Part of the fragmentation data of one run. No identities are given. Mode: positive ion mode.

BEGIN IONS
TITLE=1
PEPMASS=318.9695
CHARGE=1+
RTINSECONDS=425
64.9280 9
80.8850 85
82.9730 17
90.9690 15
98.9670 22
105.0690 7
133.0481 8
134.9800 99
138.8840 17
140.8691 7
142.9281 11
144.9870 13
183.0250 15
190.9780 31
192.9621 8
203.0240 100
219.0081 6
225.0450 7
250.9950 14
259.0020 9
261.0100 13
300.9960 12
END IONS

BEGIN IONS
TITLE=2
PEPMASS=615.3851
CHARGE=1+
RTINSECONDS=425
80.9590 4
83.0110 2
90.9010 4
123.1380 4
124.0261 4
158.9590 3
199.9890 3
202.1950 3
216.1020 20
216.9940 4
226.9350 2
232.0920 8
256.0100 2
302.2801 3
314.1600 4
371.1060 2
401.3260 14
456.2030 2
475.3021 5
499.2040 2
515.3420 16
615.3770 100
END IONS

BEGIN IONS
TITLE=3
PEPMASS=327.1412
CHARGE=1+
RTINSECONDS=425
64.8990 19
82.9660 9
90.9840 5
99.0400 63
123.1370 9
140.9500 6
142.9490 8
153.0830 15
174.8840 8
188.9680 8
190.9621 100
196.9691 6
201.1291 6
215.0851 7
228.1641 6
229.0871 8
233.0430 21
250.9310 13
253.0410 7
259.0421 7
268.9540 9
309.0930 7
END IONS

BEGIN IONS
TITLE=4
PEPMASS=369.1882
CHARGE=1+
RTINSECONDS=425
73.0521 6
90.9721 14
96.9760 12
104.9540 28
123.0660 7
149.0161 94
167.0331 74
172.9270 7
175.1281 9
191.0600 5
225.0120 8
230.8100 6
232.9420 27
240.9310 10
242.9050 7
281.1070 22
282.9660 8
299.0700 100
300.9441 22
309.0651 6
311.0000 10
327.0970 53
END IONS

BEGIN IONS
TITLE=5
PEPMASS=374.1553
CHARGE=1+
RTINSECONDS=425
72.9690 11
102.1060 15
120.0110 5
123.1481 9
147.9361 9
160.0550 6
164.1061 6
169.8351 6
176.0511 100
176.9530 6
177.9791 5
213.0241 5
239.1290 5
248.0220 10
274.1610 11
286.1211 9
286.9271 5
287.8921 7
288.2150 5
306.1550 6
356.1930 8
358.0710 9
END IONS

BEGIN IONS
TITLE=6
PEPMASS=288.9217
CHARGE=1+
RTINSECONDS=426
64.8901 4
80.9720 11
82.9610 4
87.9731 8
90.9830 100
99.0770 5
104.9881 16
148.0461 47
162.9620 6
166.0440 29
168.8631 5
220.8121 7
221.1180 7
228.9881 4
230.9820 3
END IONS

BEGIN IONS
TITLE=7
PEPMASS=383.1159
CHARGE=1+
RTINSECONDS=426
80.9501 7
126.0780 6
134.9561 15
188.9500 5
203.0240 100
215.9841 10
242.0611 17
244.9600 4
246.9410 8
257.0431 4
259.9880 5
268.9430 3
314.9550 6
323.0530 4
325.0131 3
342.7250 4
END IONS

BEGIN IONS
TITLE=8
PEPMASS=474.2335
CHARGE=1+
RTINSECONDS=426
80.9930 6
84.0000 3
102.0710 4
123.1111 32
133.9050 5
159.0250 10
176.0930 11
202.8821 6
210.1280 3
216.1100 100
217.1370 8
218.1631 5
220.0550 4
258.1590 3
260.0830 69
269.9821 5
286.0090 3
338.0691 3
342.0270 4
374.1040 3
END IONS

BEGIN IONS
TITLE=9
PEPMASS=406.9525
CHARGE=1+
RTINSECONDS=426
80.9471 15
83.0081 15
90.9570 14
102.0540 5
104.9591 7
123.1200 6
135.0070 100
142.9611 5
144.9050 9
158.9410 8
203.0350 25
212.8750 6
218.8461 7
220.9710 11
226.8980 7
230.9171 6
242.7881 6
270.9481 31
280.9720 10
291.0091 7
292.9110 12
339.0010 13
END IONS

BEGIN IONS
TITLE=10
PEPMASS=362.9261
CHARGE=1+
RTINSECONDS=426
80.9430 11
90.9970 100
91.9880 22
115.1430 6
120.1130 8
123.0710 10
143.1121 9
148.9250 9
149.9271 7
158.8960 59
159.9840 54
163.9631 7
169.9471 9
176.0800 15
193.0640 6
202.0590 6
222.8190 6
227.0211 7
227.8891 14
264.0750 9
305.9120 9
346.0811 6
END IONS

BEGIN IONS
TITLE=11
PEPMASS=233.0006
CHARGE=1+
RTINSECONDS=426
56.9421 28
58.9611 17
62.9700 18
82.9430 30
84.9611 13
90.9240 13
96.9081 100
99.0341 13
104.9790 100
107.1140 16
131.0661 14
133.0350 14
145.0111 20
147.0350 14
149.0480 20
153.0150 19
158.9400 22
175.1200 24
176.9450 19
187.0211 20
191.0911 18
215.0610 58
END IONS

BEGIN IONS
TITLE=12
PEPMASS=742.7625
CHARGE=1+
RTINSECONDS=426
90.8940 14
158.8920 16
216.8781 100
218.9230 47
226.9490 61
276.9100 20
284.9480 12
334.8070 23
342.8660 12
344.8540 23
354.9570 13
402.8470 43
410.8970 15
412.8441 24
420.8191 15
422.8151 13
424.9041 13
446.8920 11
452.7000 11
470.8210 14
538.7390 16
542.9490 14
END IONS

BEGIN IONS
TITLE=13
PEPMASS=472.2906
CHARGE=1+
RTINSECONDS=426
123.0871 66
124.0640 29
134.8830 18
158.8931 12
173.0441 13
201.0490 30
208.9821 11
216.1201 100
217.1100 81
234.9781 11
251.0371 10
258.3000 63
259.0570 89
271.0560 10
284.9791 10
292.7711 13
337.0740 18
341.2220 12
352.9411 16
372.1530 15
373.2490 32
405.1980 14
END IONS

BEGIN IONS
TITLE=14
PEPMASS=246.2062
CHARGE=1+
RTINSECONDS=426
55.0110 9
61.9401 17
69.0730 17
72.9240 18
81.0330 7
82.9730 10
85.0460 21
99.0530 41
100.9370 32
102.0471 100
106.0961 12
112.1140 7
115.0200 26
119.9770 22
123.0980 15
144.9460 19
146.1580 22
161.9540 31
164.0400 40
189.0920 35
203.9251 28
218.0770 11
END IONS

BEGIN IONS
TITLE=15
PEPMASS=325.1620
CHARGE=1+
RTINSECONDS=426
80.8761 100
82.9250 49
91.1050 38
109.0340 43
120.9520 42
123.1391 34
140.9170 34
144.9440 37
181.0780 28
189.0311 100
193.0500 85
203.0480 27
204.9751 32
206.8590 50
222.9050 28
237.0740 31
256.9571 50
262.0201 28
264.9440 34
267.0480 80
279.0750 27
306.9660 33
END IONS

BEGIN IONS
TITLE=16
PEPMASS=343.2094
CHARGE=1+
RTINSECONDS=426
81.0320 9
83.0030 3
84.1080 3
86.0310 9
87.1160 5
89.0570 4
90.9550 5
102.0831 5
123.0981 17
133.0341 3
144.0520 19
149.9910 3
164.0550 9
202.9751 100
216.0920 4
219.9600 3
244.1610 4
326.9741 5
END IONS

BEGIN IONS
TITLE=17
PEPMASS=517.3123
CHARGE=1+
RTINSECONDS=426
91.1041 14
102.1090 78
123.0300 26
177.0290 18
184.1591 11
200.1060 34
221.1260 30
225.0311 21
239.0420 22
245.2330 10
255.0630 16
257.1111 36
271.0051 12
302.1610 37
313.2130 15
328.1760 11
381.0060 13
384.3840 10
417.1510 13
449.4060 100
459.2540 14
470.4401 17
END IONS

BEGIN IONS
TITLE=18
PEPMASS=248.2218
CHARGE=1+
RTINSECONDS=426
56.9490 13
70.0450 4
70.9880 3
84.0891 7
88.0900 14
106.1281 100
119.9530 5
130.0590 3
159.9280 10
164.1930 5
191.1720 4
204.0260 11
220.0671 4
222.1260 9
230.0060 5
END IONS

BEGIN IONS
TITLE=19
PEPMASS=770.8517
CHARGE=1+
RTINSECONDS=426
90.9400 8
158.9131 26
191.0481 5
216.9850 9
226.9440 100
294.9431 15
314.7610 5
362.8321 23
363.2160 6
382.8331 6
390.8370 7
400.7720 7
402.9260 5
404.8330 7
430.8230 27
440.7151 7
458.7721 6
472.7241 6
483.1930 5
498.9810 6
526.9350 9
566.5051 6
END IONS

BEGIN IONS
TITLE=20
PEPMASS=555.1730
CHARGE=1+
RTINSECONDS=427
91.0171 25
104.9670 43
158.9470 24
216.0871 27
216.9120 95
226.9190 33
230.9100 67
240.9230 100
242.9130 20
249.0021 26
283.0301 21
292.7691 20
298.2800 37
298.9170 29
300.9791 23
302.9820 22
350.8560 39
358.9691 19
360.9390 24
366.7770 51
389.0090 21
418.9950 19
END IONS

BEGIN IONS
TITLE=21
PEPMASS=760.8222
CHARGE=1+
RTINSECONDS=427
81.0370 5
90.9950 8
158.9300 21
216.9560 64
218.9470 6
226.9801 100
284.9810 6
295.0100 6
313.0721 6
352.8930 52
362.9880 18
371.0900 6
372.8820 8
380.8350 5
388.8381 5
421.0360 21
430.9080 5
460.8620 5
488.7960 7
506.9891 5
516.8651 4
566.9800 6
END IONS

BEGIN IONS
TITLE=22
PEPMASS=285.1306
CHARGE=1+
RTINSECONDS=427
80.9090 100
88.0610 3
91.0290 36
99.0980 4
123.1110 5
134.9730 4
142.0470 4
143.0590 4
143.9800 4
148.9480 17
158.8421 4
217.0450 4
242.9460 3
268.9140 4
END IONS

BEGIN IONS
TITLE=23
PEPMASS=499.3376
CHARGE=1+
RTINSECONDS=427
81.0571 9
86.0910 7
102.0801 100
123.1031 41
159.0741 8
184.1410 25
198.1581 12
200.1530 13
202.1360 13
203.0041 16
216.1431 28
216.8631 8
257.0020 8
285.2640 19
291.7030 10
298.2140 8
371.1601 8
384.3221 11
392.1620 12
431.0351 9
441.1310 10
481.1640 10
END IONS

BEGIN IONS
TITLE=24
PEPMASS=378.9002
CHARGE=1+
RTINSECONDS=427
80.9381 100
82.9150 36
90.9510 20
106.9781 39
123.1360 38
135.0630 50
143.1010 41
158.9561 14
175.0161 58
184.9150 18
193.1200 12
202.0511 28
203.0580 18
216.0170 24
231.1000 16
242.8830 63
249.0640 10
250.0860 27
260.0240 22
272.0870 23
310.9330 43
320.9870 32
END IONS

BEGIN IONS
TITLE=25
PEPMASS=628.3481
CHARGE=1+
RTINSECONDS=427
80.9660 11
84.0430 8
119.1101 14
135.0910 8
148.9180 7
158.9851 7
200.9980 5
222.0801 6
223.1491 7
224.9791 9
226.9470 10
256.8340 9
285.0261 6
293.0530 7
371.0290 6
384.7540 6
427.1220 27
445.0760 8
488.1541 6
528.2800 100
528.7501 6
572.3251 7
END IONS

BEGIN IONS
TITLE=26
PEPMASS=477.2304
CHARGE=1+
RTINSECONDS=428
90.9601 29
123.0120 34
136.9630 23
148.8961 59
149.9820 29
167.0370 47
221.0121 68
222.0280 39
225.0540 81
225.9901 56
239.0380 100
240.0520 90
255.1541 26
281.0121 26
295.1520 39
295.8650 34
296.2120 36
299.1770 36
300.0461 65
341.0471 34
368.9620 27
370.1060 83
END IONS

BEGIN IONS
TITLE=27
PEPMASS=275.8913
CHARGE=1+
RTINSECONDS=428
58.0070 32
80.9240 100
90.9470 93
97.0930 27
99.0280 87
113.0810 16
123.0750 30
135.9720 26
149.9470 43
152.9081 18
159.9771 21
163.9401 21
167.0720 17
196.0110 22
202.1420 50
203.0481 17
218.0570 30
221.9951 61
225.8900 31
229.9070 22
234.0060 23
257.9720 57
END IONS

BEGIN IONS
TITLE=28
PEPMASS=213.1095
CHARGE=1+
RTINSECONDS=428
54.9650 18
56.9430 19
69.0070 48
81.0311 14
83.0021 33
95.0811 13
97.0160 11
99.0460 22
104.0170 13
107.0461 13
109.0650 14
110.9461 15
131.0771 100
133.0850 15
137.0870 13
139.1600 10
147.0521 33
149.0780 24
150.9840 17
152.9650 12
171.0040 12
195.0290 10
END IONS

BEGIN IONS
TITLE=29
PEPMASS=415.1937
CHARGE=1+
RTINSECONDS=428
80.9350 36
82.9750 21
91.0270 83
119.1121 100
123.0280 23
142.9640 28
158.9471 34
197.0311 10
209.0320 20
210.9500 25
218.9260 21
220.9670 68
227.0310 30
235.0140 13
255.0281 15
278.9531 33
282.9900 9
289.0420 47
294.9531 10
344.9221 51
357.0681 14
397.2581 11
END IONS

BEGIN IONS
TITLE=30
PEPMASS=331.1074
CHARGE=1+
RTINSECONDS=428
80.9460 18
82.9731 19
85.9840 7
91.0300 8
98.9570 39
105.0020 7
107.9621 100
123.0870 7
134.9720 38
144.9601 6
164.9250 10
194.8750 7
203.0740 32
205.0710 14
210.9801 7
238.0730 11
262.9420 8
270.9901 19
272.8590 17
280.8480 6
302.8830 7
313.1070 7
END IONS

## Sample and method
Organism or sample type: Homo sapiens
Instrument: Orbitrap Eclipse
Study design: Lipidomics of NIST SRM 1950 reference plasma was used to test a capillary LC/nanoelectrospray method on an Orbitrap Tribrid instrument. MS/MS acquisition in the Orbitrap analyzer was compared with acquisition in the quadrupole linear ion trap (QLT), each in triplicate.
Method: MS/MS in quadrupole linear ion trap
Material: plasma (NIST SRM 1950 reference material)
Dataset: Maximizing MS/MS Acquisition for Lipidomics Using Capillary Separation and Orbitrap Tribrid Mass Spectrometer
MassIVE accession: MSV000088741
